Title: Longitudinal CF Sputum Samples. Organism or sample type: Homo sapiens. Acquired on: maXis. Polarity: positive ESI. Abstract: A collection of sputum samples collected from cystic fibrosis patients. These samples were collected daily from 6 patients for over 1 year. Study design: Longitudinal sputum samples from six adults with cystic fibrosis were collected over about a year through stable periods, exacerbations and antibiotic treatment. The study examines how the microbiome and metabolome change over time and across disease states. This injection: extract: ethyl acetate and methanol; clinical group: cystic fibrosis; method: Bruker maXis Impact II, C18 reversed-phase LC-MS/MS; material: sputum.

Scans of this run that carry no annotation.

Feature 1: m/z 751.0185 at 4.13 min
strong (>30%): 229.1505 473.1891 667.3188 681.3098 681.8204 745.3569 749.5142
medium (5-30%): 187.1087 263.1381 631.7819 672.8162 693.2943 748.4314 749.3347

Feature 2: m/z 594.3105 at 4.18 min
strong (>30%): 173.1323 201.1252 316.1495
medium (5-30%): 84.0841 136.0778 147.1225 171.1247 174.1334 185.1321 229.1217 229.1512 319.1481 468.7458 473.8998

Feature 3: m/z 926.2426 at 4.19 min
strong (>30%): 632.3406 922.0083 923.0095
medium (5-30%): 244.1301 341.1779 438.2354 523.7869 633.3444 682.8620 691.7059 779.4084 780.4142 886.1275 924.0165

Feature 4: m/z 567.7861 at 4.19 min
strong (>30%): 146.1194 159.0940 335.1379 352.1642 353.1597
medium (5-30%): 120.0833 129.1048 182.0835 187.1110 251.1041 286.1400 336.1423 380.1519 493.2315

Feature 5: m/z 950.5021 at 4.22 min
strong (>30%): 535.2832 614.3299 729.3902 730.3985 876.4689
medium (5-30%): 318.1460 458.2398 616.3456 632.3370 731.3876 780.0840 877.4605 890.9847 891.4746

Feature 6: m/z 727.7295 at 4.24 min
strong (>30%): 187.1452 215.1396 727.7301
medium (5-30%): 120.0826 188.1498 212.1040 313.1872 317.1805 330.1676 331.1647 377.1472 573.2617 704.3566 721.7280

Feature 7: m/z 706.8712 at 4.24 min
strong (>30%): 258.1077 357.1770 706.8764
medium (5-30%): 129.1055 187.1472 201.1347 240.0977 265.1567 393.2481 428.2139 527.2796 563.8118 613.3352 624.3283

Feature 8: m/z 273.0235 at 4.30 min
strong (>30%): 202.0786 203.0847 238.0547
medium (5-30%): 88.9196 157.1039 173.1278 239.0607 240.0536
weak (<5%): 82.0596 110.0701 124.0854 143.0903 204.0881 241.0577

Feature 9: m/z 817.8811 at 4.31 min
strong (>30%): 120.0825 187.1464 817.8776
medium (5-30%): 84.0496 86.1011 157.1003 167.0860 188.1494 215.1395 276.1382 557.2921 759.0049 811.1214 814.1044

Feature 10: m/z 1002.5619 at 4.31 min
strong (>30%): 687.3417 782.4241 913.5167 1002.5601
medium (5-30%): 373.1800 486.2643 517.3029 669.3279 670.3389 764.4040 783.4368 800.4280 816.4406 914.5141

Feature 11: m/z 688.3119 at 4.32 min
strong (>30%): 104.0571 120.0849 136.0777 159.0929 240.0950 301.1549 371.1364 557.2135
medium (5-30%): 160.0961 212.1037 290.1329 343.1455 529.2233 558.2136

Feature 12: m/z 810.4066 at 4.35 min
strong (>30%): 129.1012 203.1430 300.3566 421.7514 491.2742 635.2461 658.2827 707.9103 708.4167 712.4221 743.9350 784.9587 806.9034 810.4038

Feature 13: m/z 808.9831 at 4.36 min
strong (>30%): 743.4343 743.9396 808.9794
medium (5-30%): 86.1028 316.2229 342.2069 455.2858 584.3125 585.3245 651.3721 707.9276 708.4136 737.4456 744.4343

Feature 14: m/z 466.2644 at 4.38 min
strong (>30%): 132.1038 159.0930 159.1120 272.1741 373.1875
medium (5-30%): 86.1015 160.0957 187.0882 255.1514 273.1741 287.1724 297.1606 300.1697 315.1686

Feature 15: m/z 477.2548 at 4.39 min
strong (>30%): 159.0961 159.1153 272.1751
medium (5-30%): 83.0928 132.0820 132.1029 160.0988 187.1069 273.1773 300.1776 301.0771 341.6696 468.2416 469.2471

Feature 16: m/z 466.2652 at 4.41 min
strong (>30%): 132.1041 159.0936 159.1130 373.1867
medium (5-30%): 86.1003 160.1141 187.0921 187.1084 202.0804 272.1761 297.1538 300.1684 315.1649 455.2308

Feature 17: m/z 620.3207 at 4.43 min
strong (>30%): 302.1490 620.3221
medium (5-30%): 120.0844 171.1121 201.1211 207.1132 229.1224 235.1042 277.1521 303.1526 345.2089 381.1953 420.1706 530.5173

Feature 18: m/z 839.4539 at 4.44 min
strong (>30%): 839.4567
medium (5-30%): 229.1550 259.0938 264.1421 440.2151 539.2746 579.7795 725.6521 729.3808 802.1179 830.3611 836.4127 837.4597 837.7905

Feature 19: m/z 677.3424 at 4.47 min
strong (>30%): 202.0844 349.1518 564.3115 677.3414
medium (5-30%): 120.0842 174.0898 219.1481 331.1422 350.1516 448.2130 668.8287 674.2921 674.8938 675.1017

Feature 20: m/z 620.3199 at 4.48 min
strong (>30%): 207.1129 235.1091 564.3105
medium (5-30%): 120.0832 208.1150 288.2066 302.1553 334.1737 417.2445 546.2186 554.7675 565.3162 613.1039 620.3223

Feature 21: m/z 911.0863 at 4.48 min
strong (>30%): 911.0881
medium (5-30%): 160.0962 502.2612 682.3578 810.0955 825.5889 874.4202 902.0834 905.4222 907.3470 907.9708 908.2203 908.4134 908.8096

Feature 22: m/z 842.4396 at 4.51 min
strong (>30%): 842.4397
medium (5-30%): 276.1407 279.1806 389.2229 439.2455 440.2111 593.3248 680.3388 703.3442 724.6407 759.8977 836.6895 838.5199 840.4767

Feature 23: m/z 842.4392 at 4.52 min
strong (>30%): 842.4393
medium (5-30%): 276.1372 279.1675 389.2171 536.3154 632.3855 680.3341 703.8545 705.9013 745.8997 759.9020 760.3950 839.4449 840.4384

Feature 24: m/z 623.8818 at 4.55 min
strong (>30%): 622.0269
medium (5-30%): 84.0494 120.0831 155.0804 169.1346 185.1263 187.1464 215.1409 229.1519 230.1498 329.1734 471.2998 621.8560 622.3469

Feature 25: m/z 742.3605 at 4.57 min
strong (>30%): 246.0913 288.2037 315.1097 333.1219 564.3109 565.3229 579.2620 677.3179 734.8464 740.3427 742.3671
medium (5-30%): 215.1437 580.7862 733.8589

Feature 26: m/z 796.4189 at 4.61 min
strong (>30%): 796.4177
medium (5-30%): 120.0839 217.0845 346.1201 435.2730 459.2134 460.2090 572.2852 657.3387 657.8376 664.3855 700.3690 714.3749 777.4666

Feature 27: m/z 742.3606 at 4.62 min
strong (>30%): 727.5485 742.3527
medium (5-30%): 91.0559 246.0892 329.1783 343.1622 440.2157 480.1889 545.2988 677.8275 703.3911 726.3275 735.1738 739.4298

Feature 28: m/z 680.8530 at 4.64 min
strong (>30%): 279.1655 504.2788 505.2824 516.2306
medium (5-30%): 120.0851 159.0968 167.0987 173.0902 226.1174 339.2051 403.1443 487.2469 488.2459 629.3170

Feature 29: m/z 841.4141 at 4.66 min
strong (>30%): 187.0715 276.1190 347.1521 796.8876 841.4077
medium (5-30%): 202.0830 371.1873 448.2178 449.2316 460.2411 616.3329 703.8503 704.3683 839.4423

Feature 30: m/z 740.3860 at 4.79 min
strong (>30%): 135.0030 213.1199 215.1410 239.2033 246.0993 330.1972 375.2280 458.9243 556.9734 576.5510 606.8083 606.9553 722.9385 738.3781

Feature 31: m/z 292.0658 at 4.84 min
strong (>30%): 158.9786 160.9753
medium (5-30%): 123.0008 129.0722 159.9815
weak (<5%): 89.0418 100.0180 124.0065 125.0093 128.0621 134.9570 159.0226 161.9773 225.0444

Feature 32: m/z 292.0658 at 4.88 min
strong (>30%): 158.9782 160.9753
medium (5-30%): 123.0023 128.0655 129.0723 159.9822
weak (<5%): 124.0082 130.0746 132.9622 161.9808 162.0260 205.1004 240.0715 275.0424

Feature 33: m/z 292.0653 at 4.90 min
strong (>30%): 158.9782 160.9750
medium (5-30%): 123.0020 128.0654 129.0721 159.9815
weak (<5%): 89.0421 91.0590 99.0013 124.0092 125.0001 130.0773 161.9781 205.1010

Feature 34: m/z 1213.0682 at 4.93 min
strong (>30%): 275.0382
medium (5-30%): 158.9763 160.9754 249.1506 274.1051 276.0448 277.0343 292.0649 889.9885 922.0119 1000.5341 1070.4471 1103.7156 1211.5674

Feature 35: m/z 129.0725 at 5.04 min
strong (>30%): 89.0424 102.0491 116.9721 127.0587 129.0707
medium (5-30%): 77.0430 101.0432 101.0821 115.0554

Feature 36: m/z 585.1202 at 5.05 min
strong (>30%): 158.9780 160.9769 275.0380 277.0373
medium (5-30%): 129.0726 276.0450 278.0387 279.0363
weak (<5%): 91.0613 159.0917 161.9778 162.9693 169.0958 198.9892

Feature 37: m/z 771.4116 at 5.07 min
strong (>30%): 771.4091
medium (5-30%): 626.8907 655.3240 740.3501 751.8195 769.3710
weak (<5%): 389.1782 524.2491 588.2603 644.4664 738.3774 759.0156 769.7861 769.8802

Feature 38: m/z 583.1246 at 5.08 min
strong (>30%): 158.9769 275.0389
medium (5-30%): 127.0892 136.0792 159.9844 160.9762 195.0850 221.0958 256.1451 276.0397 277.0316 377.1719 409.0905 500.2396

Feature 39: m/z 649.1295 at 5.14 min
strong (>30%): 275.0384 277.0353
medium (5-30%): 129.0748 158.9775 160.9761 276.0426 306.0797 308.0765
weak (<5%): 129.0497 279.0362 307.0878 316.1721 373.1748 490.9019

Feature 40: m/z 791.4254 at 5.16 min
strong (>30%): 605.5469 606.5535
medium (5-30%): 185.1643 213.1640 339.2952 495.8619 555.3241 603.5359 604.5482 631.2493 656.6738 724.7062 789.7310 791.4238

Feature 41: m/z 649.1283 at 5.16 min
strong (>30%): 275.0396 277.0392
medium (5-30%): 116.0063 130.0630 158.9798 160.9805 229.1576 230.0875 293.1174 308.0811 372.1906 380.7185 429.1709 540.3007

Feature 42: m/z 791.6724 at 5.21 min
strong (>30%): 605.5439 606.5534
medium (5-30%): 184.0738 185.1701 339.1517 527.3030 603.5417 604.5464 607.5562 687.6982 769.8789 771.8902 788.3945 791.6741

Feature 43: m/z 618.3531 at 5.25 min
strong (>30%): 129.1039 130.0690 132.1038 194.0882 229.1521 247.1454 478.8364 527.7100 549.9389 560.7676 564.2258 598.7706 612.4938 615.8256

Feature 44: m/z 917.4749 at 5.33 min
strong (>30%): 253.1160 721.8768 777.9183 778.4169 778.9168 845.4351 868.9593
medium (5-30%): 249.1264 366.2061 453.2334 515.2324 687.3708 730.8798 869.4783

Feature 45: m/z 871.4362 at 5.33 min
strong (>30%): 203.0870 868.4147 871.4431
medium (5-30%): 227.1750 402.2325 617.6122 651.3445 661.4273 704.3795 730.3673 804.0812 804.4202 815.8875 830.9641

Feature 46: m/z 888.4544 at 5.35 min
strong (>30%): 382.1945 670.3819 721.3814 777.3637 777.9140 778.4172 778.9170 877.4658 877.9653 878.4808 888.4525
medium (5-30%): 495.2897 787.4385 793.4495

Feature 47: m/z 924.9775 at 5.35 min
strong (>30%): 922.0101
medium (5-30%): 253.1189 923.0158 924.9762
weak (<5%): 216.1042 254.1158 453.2384 475.2125 566.3129 817.4161 868.4733 879.9360 913.9868 923.1520

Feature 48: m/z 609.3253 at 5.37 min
strong (>30%): 136.0788 188.1045 216.0997 253.1193 473.2394
medium (5-30%): 86.1018 300.1356 353.2258 384.1786 389.1811 412.2560 473.7509 481.2522 523.2830

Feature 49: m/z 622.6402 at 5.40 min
strong (>30%): 86.1018 136.0824 143.0832 188.1046 216.0991 526.9240 534.2817 540.0033 548.8932 549.9399 591.9746 616.2981 616.3872
medium (5-30%): 190.1120

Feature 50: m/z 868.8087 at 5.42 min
strong (>30%): 175.0945 203.0818 260.1042 345.1946 373.1914 470.2096 504.2353 505.2267 575.8636 605.5450 704.3871 851.9927 865.7757 866.8187

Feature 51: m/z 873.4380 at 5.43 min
strong (>30%): 871.4300 871.7689
medium (5-30%): 171.1116 203.0831 295.1663 345.1941 346.1976 373.1820 374.1982 426.1943 660.3571 705.3104 804.4206 865.7659

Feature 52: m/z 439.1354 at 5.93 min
strong (>30%): 158.9777 160.9752
medium (5-30%): 120.0861 129.0686 129.1063 159.0093 173.1246 201.0791 207.0906 216.9774 228.9744 283.0233 308.1738 437.1989

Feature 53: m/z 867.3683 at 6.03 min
strong (>30%): 453.1660
medium (5-30%): 129.1073 146.9892 365.1659 453.2549 454.1696 455.1654 603.5268 605.5518 609.8029 660.3131 813.0093 821.0909 864.4115

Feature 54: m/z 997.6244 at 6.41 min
strong (>30%): 361.2707 520.3386
medium (5-30%): 184.0743 246.1059 366.1423 428.1735 500.2580 502.2907 521.3381 524.2690 542.3182 543.3160 545.3382 566.3070

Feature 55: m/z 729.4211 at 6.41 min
strong (>30%): 184.0750 227.1752 339.2873 390.2754 585.5250 589.5497
medium (5-30%): 340.2930 392.2870 454.3409 586.5216 590.5546 718.6273 726.5308 729.4196

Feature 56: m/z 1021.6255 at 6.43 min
strong (>30%): 184.0747 520.3379
medium (5-30%): 104.1081 277.1570 502.2965 503.3008 521.3374 524.2742 544.3378 545.3286 546.2438 567.3307 751.3394 920.1772

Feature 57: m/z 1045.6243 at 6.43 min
strong (>30%): 184.0741 544.3407
medium (5-30%): 414.1644 503.2978 520.3381 524.2699 542.3217 543.3168 544.4589 545.3464 546.3461 566.3163 567.3205 568.3250

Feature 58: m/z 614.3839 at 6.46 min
strong (>30%): 138.0578 204.0843 264.2756 282.2817
medium (5-30%): 139.0577 168.0661 169.0840 197.1307 239.0937 252.2741 366.1475 502.5158 520.5052 612.2805

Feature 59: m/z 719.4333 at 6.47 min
strong (>30%): 184.0755 268.2296 339.2668 467.3282
medium (5-30%): 106.0530 123.1214 200.1056 201.1047 253.1238 282.2785 340.2863 356.2876 468.3269 615.4285

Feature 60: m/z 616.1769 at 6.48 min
strong (>30%): 616.1719
medium (5-30%): 138.0555 168.0668 204.0916 264.2717 282.2869 313.2723 330.0181 397.6988 520.5003 557.1642 558.1818 559.1672 614.1819
